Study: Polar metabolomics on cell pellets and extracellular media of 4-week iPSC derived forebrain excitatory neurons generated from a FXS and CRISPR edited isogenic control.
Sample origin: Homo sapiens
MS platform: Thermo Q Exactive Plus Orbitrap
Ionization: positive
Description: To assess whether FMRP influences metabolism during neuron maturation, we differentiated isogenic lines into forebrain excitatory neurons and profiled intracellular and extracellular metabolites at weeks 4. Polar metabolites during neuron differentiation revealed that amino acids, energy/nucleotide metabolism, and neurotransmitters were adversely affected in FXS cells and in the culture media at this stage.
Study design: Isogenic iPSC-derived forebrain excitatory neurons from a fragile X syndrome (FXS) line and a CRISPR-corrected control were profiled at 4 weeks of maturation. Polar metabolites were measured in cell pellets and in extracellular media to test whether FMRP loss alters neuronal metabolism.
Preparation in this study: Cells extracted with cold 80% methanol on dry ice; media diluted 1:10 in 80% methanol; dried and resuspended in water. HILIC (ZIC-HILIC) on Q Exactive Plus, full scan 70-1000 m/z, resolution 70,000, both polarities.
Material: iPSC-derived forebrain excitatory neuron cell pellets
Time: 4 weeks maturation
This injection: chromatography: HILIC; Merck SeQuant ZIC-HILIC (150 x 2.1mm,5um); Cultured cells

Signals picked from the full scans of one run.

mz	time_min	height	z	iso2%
150.065	5.74	1.9e5	-	-
142.065	5.74	1.7e5	-	-
160.076	5.74	1.5e5	-	-
142.086	5.74	1.3e5	-	-
156.138	5.74	1.2e5	-	-
170.118	5.74	1.1e5	-	-
154.072	5.74	9.4e4	-	-
416.185	5.74	8.7e4	-	-
340.259	5.74	8.5e4	-	-
115.051	5.74	5.6e4	-	-
426.206	5.77	3.5e5	-	-
205.088	5.77	3.4e5	-	-
189.087	5.77	2.9e5	-	-
143.082	5.77	2.2e5	-	-
91.055	5.77	2.2e5	-	-
409.187	5.77	1.6e5	-	-
144.066	5.77	1.6e5	-	-
700.173	5.77	1.4e5	-	-
193.134	5.77	1.3e5	-	-
155.118	5.77	1.3e5	-	-
253.129	5.77	1.0e5	-	-
299.044	5.77	9.3e4	-	-
371.167	5.77	8.3e4	-	-
192.175	5.77	7.6e4	-	-
421.120	5.77	6.4e4	-	-
267.174	5.79	4.4e5	-	-
227.079	5.79	2.9e5	-	-
243.053	5.79	1.9e5	-	-
482.195	5.79	1.7e5	-	-
214.099	5.79	1.5e5	-	-
112.076	5.79	1.1e5	-	-
212.085	5.79	1.0e5	-	-
158.165	5.79	8.7e4	-	-
171.146	5.79	7.7e4	-	-
162.113	5.79	7.6e4	-	-
140.126	5.79	7.2e4	-	-
163.133	5.79	6.3e4	-	-
140.047	5.81	1.2e5	-	-
112.112	5.81	7.9e4	-	-
156.991	5.81	7.2e4	-	-
